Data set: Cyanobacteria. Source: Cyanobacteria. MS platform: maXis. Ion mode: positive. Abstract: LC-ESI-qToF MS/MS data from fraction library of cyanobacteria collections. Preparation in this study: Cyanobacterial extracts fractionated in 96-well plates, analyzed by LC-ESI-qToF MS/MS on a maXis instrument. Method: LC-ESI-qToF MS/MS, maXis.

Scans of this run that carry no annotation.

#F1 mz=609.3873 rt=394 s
609.3955 100
607.3100 38
381.2952 17
606.4587 7
382.2993 6
298.1443 5
303.1587 4
606.3894 4
594.2516 4
151.1546 4
477.2643 4
566.1233 4
114.0959 4
385.1238 4

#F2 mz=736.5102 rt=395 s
736.5203 100
261.2201 65
375.2469 46
224.9246 35
157.1020 35
218.1230 35
239.1394 28
262.9210 28
304.9954 28
358.8991 28
207.1001 26
158.9688 26
346.2393 26
352.0311 26

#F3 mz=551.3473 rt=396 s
551.3546 100
302.2044 5
470.2096 5
205.0806 5
467.3666 5
399.2313 5
203.1279 4
257.2559 4
521.2495 4
189.0614 4
188.0663 4
359.0797 4
527.8795 4
544.7191 4

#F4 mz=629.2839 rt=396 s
629.2902 100
306.2437 15
627.3853 13
314.2862 11
219.1229 11
429.7261 11
599.7391 11
587.6057 10
367.8565 9
626.2634 9
271.9899 9
305.2592 9
175.1005 9
176.0812 9

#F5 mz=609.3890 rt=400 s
609.3953 100
607.3096 4
606.4367 2
534.2596 2
513.2264 2
381.2927 2
589.4172 2
200.0981 1
257.1311 1
519.2400 1
523.2902 1
543.4606 1
578.3959 1
440.2148 1

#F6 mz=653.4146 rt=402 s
653.4230 100
649.4586 3
143.0878 2
391.1806 2
411.0965 1
399.2429 1
377.0906 1
501.1962 1
633.2177 1
155.0695 1
226.9526 1
477.7893 1
311.9307 1
191.0436 1

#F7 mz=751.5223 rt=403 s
751.5323 100
469.2761 12
523.3287 9
470.2816 7
285.2453 6
359.2188 5
497.3036 4
291.1937 3
495.3002 3
166.0944 3
226.9528 3
193.1254 3
269.1719 3
577.4109 3

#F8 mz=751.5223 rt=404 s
751.5300 100
469.2741 11
523.3298 8
269.1796 6
117.0881 4
285.2376 4
313.2776 4
748.5082 4
199.1436 3
749.0557 3
149.1381 3
492.8487 3
585.0663 3
312.2796 3

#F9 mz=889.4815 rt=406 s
889.4944 100
627.4575 35
547.3879 35
871.4811 34
773.4094 31
774.4066 29
645.4633 27
872.4835 26
853.4814 26
609.4468 25
313.2746 20
389.2286 19
855.4690 17
353.2597 16

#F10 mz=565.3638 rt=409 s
565.3707 100
285.2443 21
339.2898 13
549.4881 11
550.4950 6
313.2717 5
563.3220 4
286.2446 3
529.3300 3
362.9281 3
340.2934 2
243.1280 2
295.0501 2
171.0620 2

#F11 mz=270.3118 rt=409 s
270.3154 100
140.1168 10
139.0262 9
97.0173 8
229.0610 7
203.1763 7
109.1024 7
155.1109 7
225.2110 7
193.0041 5

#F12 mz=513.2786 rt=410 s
513.2858 100
375.1655 5
474.9672 5
409.8956 5
361.1750 5
423.1935 5
430.2417 5
226.9548 4
384.2489 4
431.0510 4
327.1946 4
196.0006 4
230.1280 4
321.1303 4

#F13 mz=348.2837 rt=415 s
348.2851 100
309.2067 13
111.1145 11
307.2603 11
232.9306 11
193.0614 10
129.9457 8
339.2214 8
97.9933 8

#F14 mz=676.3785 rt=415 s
676.3871 100
247.0838 11
222.1246 9
349.3136 9
177.1092 8
495.2726 8
338.1450 8
553.2715 8
387.2760 8
559.3013 7
465.3545 7
619.2561 7
418.9831 7
291.2373 7

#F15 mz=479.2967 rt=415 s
479.3008 100
355.8700 13
285.2217 12
450.2910 11
297.1613 11
177.9469 11
476.9520 10
404.2947 10
203.0593 10
297.0756 10
344.1900 10
317.1912 9
351.9624 9
477.7840 9

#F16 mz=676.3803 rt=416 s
676.3863 100
495.2600 9
496.2892 9
493.1208 7
247.0934 7
309.1948 7
173.0706 7
184.8868 7
338.9717 7
339.1476 7
411.3210 7
528.7689 7
204.0894 6
329.0817 6

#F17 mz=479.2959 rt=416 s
479.3005 100
477.3214 12
477.1703 8
477.2850 7
239.1534 7
247.0446 7
287.1296 7
408.8593 7
183.0625 7
223.0712 7
414.3325 7
293.1447 6
413.2722 6
430.2316 6

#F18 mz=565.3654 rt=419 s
565.3698 100
339.2902 69
285.2422 49
549.4904 34
550.4867 22
311.2586 19
313.2707 14
549.5642 9
121.1040 8
416.6877 8
563.2347 7
534.0878 7
562.4040 7
226.9482 7

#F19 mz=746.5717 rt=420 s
469.2720 100
549.4861 48
339.2868 45
285.2411 43
743.3502 41
589.4791 38
367.0569 33
743.4224 33
264.9696 28
345.0676 27
743.9276 27
235.1667 24
554.9037 24
631.3828 24

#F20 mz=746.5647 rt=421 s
285.2487 100
211.0660 63
497.3060 53
686.0712 53
549.4918 50
211.2106 44
261.1079 42
424.1949 39
203.0504 37
297.2809 36
657.8467 35
340.2916 34
743.4683 33
522.5107 32

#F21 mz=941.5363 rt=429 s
941.5467 100
673.4139 16
631.3364 14
150.9824 14
479.7702 14
939.4294 12
793.3219 11
465.7696 11
781.4865 11
894.4536 11
373.2545 10
387.2280 10
482.2637 10
275.1903 10

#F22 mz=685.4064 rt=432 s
685.4113 100
497.3076 21
683.4285 20
429.1698 10
430.1746 8
683.2338 7
313.2729 6
670.8041 4
430.3178 4
624.7971 4
540.8180 4
473.0154 4
421.2003 4
593.2198 4

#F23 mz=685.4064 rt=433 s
685.4111 100
497.3088 15
429.1749 9
683.4305 6
313.2717 5
211.0927 4
475.3214 4
498.3068 3
239.2431 3
241.0706 2
171.1066 2
203.0586 2
611.3728 2
537.3348 2

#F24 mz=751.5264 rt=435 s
751.5289 100
469.2775 13
523.3251 6
524.3267 4
497.3093 4
749.4075 3
519.3629 3
340.2965 2
339.2911 2
470.2778 2
367.2744 2
745.8613 2
133.0870 2
140.0617 2

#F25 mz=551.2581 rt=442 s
551.2625 100
549.4819 15
463.2102 13
461.2368 7
477.2297 6
462.2270 6
520.3358 5
549.2886 5
549.3438 5
478.2324 4
400.9018 4
133.0878 4
418.8775 4
549.3868 4

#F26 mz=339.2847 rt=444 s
235.1309 100
337.2415 41
133.9867 23
182.1976 22
254.2967 22
305.2069 21
177.0858 21
112.9574 20
191.1840 20
165.1249 19
241.2697 19
275.2644 19
181.0955 19
225.9159 19

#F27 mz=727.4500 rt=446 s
285.2413 100
727.4580 98
339.2883 58
549.4853 56
313.2743 38
550.4887 36
725.5120 32
286.2444 20
340.2922 20
311.2569 18
725.4507 13
551.4946 11
287.2544 8
648.3449 8

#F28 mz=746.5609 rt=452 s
285.2407 100
469.2803 71
286.2563 69
313.2713 58
495.2970 57
549.4768 49
523.3269 43
311.2538 42
567.4909 39
744.4523 35
550.4882 34
314.2806 30
154.1219 28
180.0724 28

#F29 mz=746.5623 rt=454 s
285.2415 100
469.2793 98
549.4825 93
339.2919 77
523.3258 54
495.2914 50
265.2534 50
358.1100 35
211.2071 33
500.3139 33
743.4603 33
209.1276 32
470.2860 32
230.1204 30

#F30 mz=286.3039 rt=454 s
284.3315 100
117.0955 92
284.2924 88
220.9325 77
142.0176 73
239.1439 73
154.1297 70
117.0761 68
229.2582 68
177.1693 63
189.0922 62
141.9702 61
156.0872 61
107.0863 59

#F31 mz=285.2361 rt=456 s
283.1952 100
193.1959 58
98.0947 52
46.9182 50
137.1310 50
280.1300 50
136.0080 49
217.9302 49
247.2194 49
229.2159 48
117.0890 45
200.0868 45
232.0863 45
283.2186 45

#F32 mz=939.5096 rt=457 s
603.4579 100
158.9635 94
631.3298 87
322.1847 81
806.8821 67
584.2619 66
697.4645 65
226.9471 63
862.5914 59
325.0192 58
393.3087 58
461.0209 57
929.1140 56
286.2330 55

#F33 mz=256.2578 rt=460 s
256.2614 100
135.1208 9
189.1687 8
233.2152 8
119.0823 8
111.1155 7
144.1403 7
95.0215 7
140.0517 7
207.1700 6
236.9245 5
237.1756 5

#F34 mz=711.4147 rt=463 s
455.1817 100
497.3065 50
498.3104 50
709.5456 45
226.9494 42
681.5209 37
285.2444 37
230.1475 35
265.9585 33
709.0034 31
456.1978 30
639.4100 30
642.4473 30
467.3670 29

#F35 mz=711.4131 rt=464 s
237.1050 100
497.3086 98
498.3087 80
709.4644 71
180.0833 68
455.1899 68
171.0811 63
495.2091 61
708.5453 61
465.7793 57
632.4763 56
265.9602 47
539.2984 47
276.9323 46

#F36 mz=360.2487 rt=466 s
122.0254 100
296.3020 76
283.1687 71
358.1894 67
329.6705 63
239.2359 60
126.0866 55
328.1875 55
280.2610 54
358.3287 54
295.2845 53
158.9617 52
238.2587 52
262.8757 52

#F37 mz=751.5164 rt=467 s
469.2767 100
523.3248 39
497.3090 32
267.1641 29
470.2738 28
285.2383 27
339.2852 24
575.4160 22
495.2894 21
226.9534 21
524.3313 20
211.2053 18
749.5124 18
505.3923 17

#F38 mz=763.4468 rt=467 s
636.3593 100
637.3655 88
638.3666 31
761.4545 26
145.1071 23
493.3125 21
177.1376 19
552.3373 19
743.5319 19
540.2952 18
269.0960 17
535.3978 17
553.2495 17
287.1096 16

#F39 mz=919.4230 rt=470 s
583.2397 100
767.3563 53
282.9728 49
891.4493 47
901.4252 44
357.2516 39
465.1952 37
249.0022 35
300.9932 35
859.1004 35
247.9328 34
905.5770 34
301.0795 34
309.0054 34

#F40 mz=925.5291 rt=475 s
922.0126 100
768.3579 80
767.3616 67
923.0062 65
583.2485 33
599.8306 31
769.3674 29
781.3594 28
921.5618 26
889.4731 25
231.1477 24
770.3676 24
698.3438 24
737.3265 23

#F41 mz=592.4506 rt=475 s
307.2246 100
308.2231 22
309.2272 14
143.0459 11
589.4257 10
282.2819 8
311.2446 8
305.2124 7
561.0770 7
305.1603 7
547.2609 7
590.6227 7
173.0751 7
281.2799 7

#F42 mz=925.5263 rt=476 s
922.0065 100
767.3658 69
583.2480 56
879.4170 38
923.0132 24
632.3553 21
790.0088 19
575.8342 19
768.3678 19
511.1214 18
923.4507 18
158.9644 18
769.3714 18
151.1481 17

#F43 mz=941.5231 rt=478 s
924.5357 100
347.0977 73
813.4532 65
631.3390 59
619.2543 53
319.0923 47
359.0906 47
923.5348 47
363.0862 46
207.0294 45
704.3534 44
695.3171 41
718.3892 41
757.4443 41

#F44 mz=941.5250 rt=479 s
631.3323 100
923.5363 94
703.3513 91
717.3673 86
813.4598 84
463.1436 84
363.0898 73
814.4633 63
535.1598 62
731.3804 58
347.0950 52
477.1522 47
704.3485 45
854.4817 42

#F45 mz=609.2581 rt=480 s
550.2493 100
516.2479 41
503.2374 40
424.2315 40
592.2595 39
485.2271 34
560.2393 32
551.2667 30
578.2941 29
214.1633 28
369.3270 28
505.2558 28
282.2805 27
462.7778 27

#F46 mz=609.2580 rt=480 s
551.2590 100
531.2432 83
549.2545 78
485.2378 75
532.2394 74
515.2408 71
550.2503 70
559.2269 54
591.2571 52
560.2238 49
577.2360 47
489.2253 47
499.2046 46
505.2072 44

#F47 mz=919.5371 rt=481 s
919.5450 100
727.4592 50
285.2406 42
917.6906 42
252.9896 33
182.0536 33
755.3621 32
850.4687 32
257.1744 31
563.4053 30
583.2549 30
904.5898 30
365.2227 29
674.1238 29

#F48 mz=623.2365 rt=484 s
564.2413 100
547.2384 92
532.1901 72
158.9597 61
511.2000 54
535.1948 54
552.2853 54
593.1982 54
601.4937 54
185.1162 53
325.1955 53
475.2654 53
558.9117 53
549.3156 52

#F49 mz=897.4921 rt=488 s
285.2431 100
313.2754 80
895.4857 61
559.4330 59
760.4658 53
163.1474 46
353.2847 45
434.9041 44
473.1641 44
213.0501 44
294.9460 44
749.3417 44
563.3275 43
829.5874 43

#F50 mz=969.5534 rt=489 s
965.4974 100
897.5012 56
967.5516 43
965.5716 40
617.2269 38
118.9804 35
898.5120 34
899.5077 34
244.9320 32
560.4558 30
877.4165 30
641.4955 28
925.4384 28
866.4540 28

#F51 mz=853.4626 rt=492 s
226.9507 100
851.6917 94
833.4421 83
369.2803 76
247.2104 70
851.4998 70
133.0866 68
445.3642 68
243.9429 66
607.4414 64
851.5459 62
244.9944 61
149.0617 60
256.2378 60

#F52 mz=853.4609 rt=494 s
833.4459 100
226.9498 83
741.4108 77
837.4711 75
851.4551 70
783.4420 62
851.5655 60
835.4554 58
849.4769 51
603.4562 47
742.4194 44
839.4877 42
850.5463 39
605.4719 36

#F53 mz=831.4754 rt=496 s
639.4064 100
719.3702 64
829.4897 62
313.2731 61
640.4132 46
577.3695 39
586.4509 38
585.4512 37
829.7115 37
588.4719 36
603.4607 32
291.1962 30
314.2741 30
604.4713 30

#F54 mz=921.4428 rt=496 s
853.4813 100
854.4801 94
919.5473 82
765.3762 61
767.3635 44
808.3956 43
243.0020 41
583.2486 41
273.0054 37
211.0642 35
781.3749 35
822.4259 35
149.0433 34
762.3710 34

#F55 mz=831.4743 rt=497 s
313.2701 100
587.4669 66
639.4069 65
719.3660 65
829.4814 54
586.4635 53
701.3549 48
577.3614 43
613.3039 39
640.4031 38
347.2230 34
585.4473 32
314.2806 30
349.2334 29

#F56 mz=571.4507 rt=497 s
539.4437 100
296.2581 98
569.3166 94
264.2280 88
327.2645 73
328.2705 52
112.0811 47
359.2900 47
268.2204 43
130.0840 42
165.1598 41
313.2580 41
230.2187 40
301.1720 40

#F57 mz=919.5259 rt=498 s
853.4825 100
854.4879 56
627.4647 27
711.3579 26
855.4855 26
837.4136 24
719.4145 23
182.9987 23
575.4246 23
697.8068 22
793.3958 21
872.4495 21
807.3773 21
427.8452 21

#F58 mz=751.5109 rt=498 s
313.2723 100
469.2758 90
615.4471 57
226.9527 49
495.2947 48
507.4057 45
498.3099 37
190.0711 36
749.4942 34
266.9702 34
220.9340 33
242.9289 33
742.9276 33
478.9357 32

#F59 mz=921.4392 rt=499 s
853.4736 100
917.5291 41
583.2507 36
854.4793 35
211.1592 29
374.9890 28
628.4638 26
627.4549 26
777.3791 26
883.4423 25
919.5444 25
545.4319 24
771.4604 23
855.4743 23

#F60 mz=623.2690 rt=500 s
531.2390 100
550.2554 100
551.2612 92
560.2358 81
559.2326 77
549.2501 72
605.2767 71
503.2411 59
517.2235 49
532.2400 43
552.2695 43
515.2408 41
477.2254 41
476.2198 39

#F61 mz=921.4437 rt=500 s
853.4730 100
854.4828 64
286.9760 37
627.4456 37
794.3903 36
583.2410 34
575.3745 33
781.4673 33
807.3903 33
397.8343 33
631.3301 32
197.0126 31
329.0337 31
189.0877 30

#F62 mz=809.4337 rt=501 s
213.0517 100
226.9460 95
807.3886 84
807.5456 62
103.0130 54
247.2120 54
389.9930 53
319.1130 51
561.2701 51
291.1915 49
568.5002 49
650.5466 49
325.0473 48
537.9178 48

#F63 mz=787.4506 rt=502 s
595.3795 100
675.3499 40
533.3362 30
559.3903 29
657.3372 28
676.3433 22
658.3419 20
783.5314 19
321.2205 17
631.1763 17
560.4014 16
603.4614 16
336.9263 15
145.0433 15

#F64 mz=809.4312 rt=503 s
553.2540 100
807.5303 73
213.0461 71
697.3473 70
323.0062 67
632.5223 66
257.0844 65
700.9858 65
554.2715 62
227.1742 60
318.0835 60
746.0242 60
335.2525 58
209.1179 57

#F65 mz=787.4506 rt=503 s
595.3804 100
675.3481 75
676.3427 21
657.3350 19
570.2810 16
577.3583 14
533.3458 14
220.9324 13
659.3405 13
785.4939 13
158.9726 12
730.1547 12
209.1294 11
596.3781 11

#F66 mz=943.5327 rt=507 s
855.4669 100
856.4775 59
815.4758 48
717.3702 43
533.2231 38
846.4532 35
285.2445 29
715.3647 29
703.3472 28
226.9471 27
347.0926 27
814.4763 26
203.0542 24
363.0934 23

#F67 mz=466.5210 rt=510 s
448.4541 100
242.2872 56
86.0628 39
463.3003 39
317.1292 35
463.2700 33
199.8885 32
208.1979 32
373.8000 31
463.7757 30
216.9256 30
206.9653 28
224.8797 27
214.2556 27

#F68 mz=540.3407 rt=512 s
537.8744 100
210.1140 99
530.3806 98
489.4911 81
537.2480 75
538.3824 72
485.3578 69
428.7767 66
417.2322 65
153.1638 62
418.7454 61
264.2693 59
131.0842 58
232.1272 58

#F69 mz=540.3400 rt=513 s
537.8715 100
538.3682 59
270.9727 55
476.2710 55
538.2681 45
133.0024 43
366.2720 42
387.0984 41
474.9086 41
188.1016 40
315.8867 40
471.2967 39
529.3732 39
232.1244 38

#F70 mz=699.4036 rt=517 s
507.3301 100
587.2929 61
508.3289 41
445.2871 31
226.9508 29
311.2937 29
588.2953 24
509.3382 21
696.6572 18
696.4288 16
697.4464 12
569.2828 12
430.9102 10
596.2954 10

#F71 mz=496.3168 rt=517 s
494.5657 100
177.1115 16
493.2248 15
188.0981 10
465.2788 10
173.0731 9
445.6716 9
494.7727 9
208.9729 9
210.1169 9
485.3306 9
334.2241 9
344.2534 9
494.3568 8

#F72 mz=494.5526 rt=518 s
485.8342 100
288.9199 80
210.1168 66
422.7353 63
254.1438 59
375.2077 58
276.1526 57
225.2644 55
296.2296 53
485.3125 53
144.0285 51
158.9692 51
239.2337 50
344.2903 48

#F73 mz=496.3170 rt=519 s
494.5646 100
485.3375 14
443.7667 9
305.1960 8
493.2170 8
224.1364 8
254.1444 8
424.9142 8
493.8393 7
377.2165 7
241.0805 7
294.9297 7
451.4865 7
107.9633 7

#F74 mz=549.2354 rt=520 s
520.2046 100
521.2552 83
479.2446 68
518.8237 55
499.3512 54
324.2648 53
159.1903 51
449.2286 50
493.2549 50
506.2661 50
512.0259 50
269.1557 50
368.1929 50
285.0511 49

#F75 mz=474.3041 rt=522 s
464.3266 100
463.3229 78
351.1957 64
471.3653 55
472.3639 55
210.1178 54
472.3262 43
471.2719 42
463.8152 38
144.0778 37
232.1362 37
352.7035 37
278.2102 37
322.2324 36

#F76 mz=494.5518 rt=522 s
363.2280 100
217.0894 95
212.0969 94
323.0981 88
327.2527 88
268.3112 85
485.3356 85
188.1013 82
441.1899 77
242.2874 76
327.1879 73
444.2374 71
158.9671 68
445.3200 68

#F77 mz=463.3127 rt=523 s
445.3649 100
289.1235 77
421.7224 77
351.2030 76
194.1717 75
242.2766 68
410.3358 65
327.9369 63
460.7358 63
461.3100 63
461.3935 63
186.0848 61
421.8246 58
280.9214 55

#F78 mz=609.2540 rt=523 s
550.2539 100
551.2563 56
463.2146 47
435.2166 41
552.2673 36
522.2184 35
478.2404 33
504.9780 28
428.8780 27
318.9346 27
368.1320 26
473.9286 26
499.2448 25
571.4247 25

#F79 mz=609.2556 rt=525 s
550.2559 100
551.2593 34
477.2260 18
435.2166 13
463.2107 11
536.2392 11
478.2335 10
521.2192 9
450.2400 9
535.2282 8
522.2146 7
552.2603 6
421.2369 6
464.2120 6

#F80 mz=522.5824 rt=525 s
323.6561 100
185.0169 95
519.2860 95
211.2053 85
242.0117 82
379.1457 82
452.8073 78
372.7229 73
406.2070 73
445.3322 71
519.8438 71
268.2979 69
489.2572 64
508.6190 64

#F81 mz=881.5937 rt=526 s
231.2093 100
331.1908 100
739.5359 98
269.9461 92
275.0465 87
531.4019 87
633.3623 87
810.4610 87
285.2459 78
282.1028 75
473.1705 73
505.3308 73
866.9903 72
426.8940 70

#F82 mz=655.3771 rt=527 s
463.3026 100
543.2679 99
544.2737 38
464.3069 28
401.2650 26
525.2568 14
465.3083 13
653.4225 13
652.3172 12
445.2863 9
177.0006 9
635.4106 9
419.2760 8
303.1218 7

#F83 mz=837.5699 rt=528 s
313.2762 100
497.3040 83
809.4467 79
314.2758 73
606.3322 71
158.9645 64
384.7254 63
569.3361 59
483.4088 58
519.3497 57
107.0868 55
337.2834 55
355.2262 55
219.0224 54

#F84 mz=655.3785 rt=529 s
463.3016 100
543.2678 92
464.3022 40
495.3610 30
544.2729 27
401.2600 19
465.3101 17
445.2873 12
545.2755 12
285.2439 11
283.2766 9
158.9714 9
639.4109 8
653.3951 8

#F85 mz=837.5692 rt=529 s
226.9495 100
809.4399 62
771.4869 49
307.1527 47
272.1273 46
353.2148 45
599.4227 45
621.2462 44
736.1359 44
277.2163 43
392.1513 43
158.9641 42
202.0652 41
312.8731 40

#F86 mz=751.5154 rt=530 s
313.2726 100
589.4737 89
285.2409 64
337.2680 49
590.4820 48
193.1246 47
575.4977 46
507.4064 45
269.1780 42
749.4434 42
314.2729 40
475.1581 37
593.4371 35
266.9629 34

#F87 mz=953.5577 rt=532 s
659.3548 100
697.3361 47
618.2243 44
226.9493 42
497.3159 41
306.1803 34
589.4804 32
620.9481 32
878.7444 32
360.8608 31
445.2094 31
347.0903 30
239.1844 29
286.9818 29

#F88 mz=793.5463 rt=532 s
313.2705 100
571.4297 97
791.4463 93
322.2966 85
291.2374 75
239.1474 72
443.2847 72
164.0690 68
777.5098 65
407.8678 64
554.1115 64
184.8839 61
790.6215 61
775.5693 60

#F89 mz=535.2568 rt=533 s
533.2539 100
507.2741 77
435.2543 66
508.2738 63
447.2170 62
506.2253 43
448.2183 36
239.2397 29
449.2257 28
405.1980 27
436.2570 27
461.2605 23
532.2863 22
434.2013 21

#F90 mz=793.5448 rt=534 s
313.2724 100
229.1502 47
468.3691 47
133.0913 43
789.6092 43
612.4154 42
373.1702 40
113.0726 38
217.1590 37
275.2538 37
486.3865 36
481.2663 35
790.3886 35
159.1146 35

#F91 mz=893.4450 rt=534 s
583.2598 100
637.2268 74
891.5058 61
638.2241 59
244.9448 55
171.1232 54
584.2629 54
313.2916 52
163.0588 50
333.2017 50
820.9100 50
148.0991 50
682.4061 50
339.1998 48
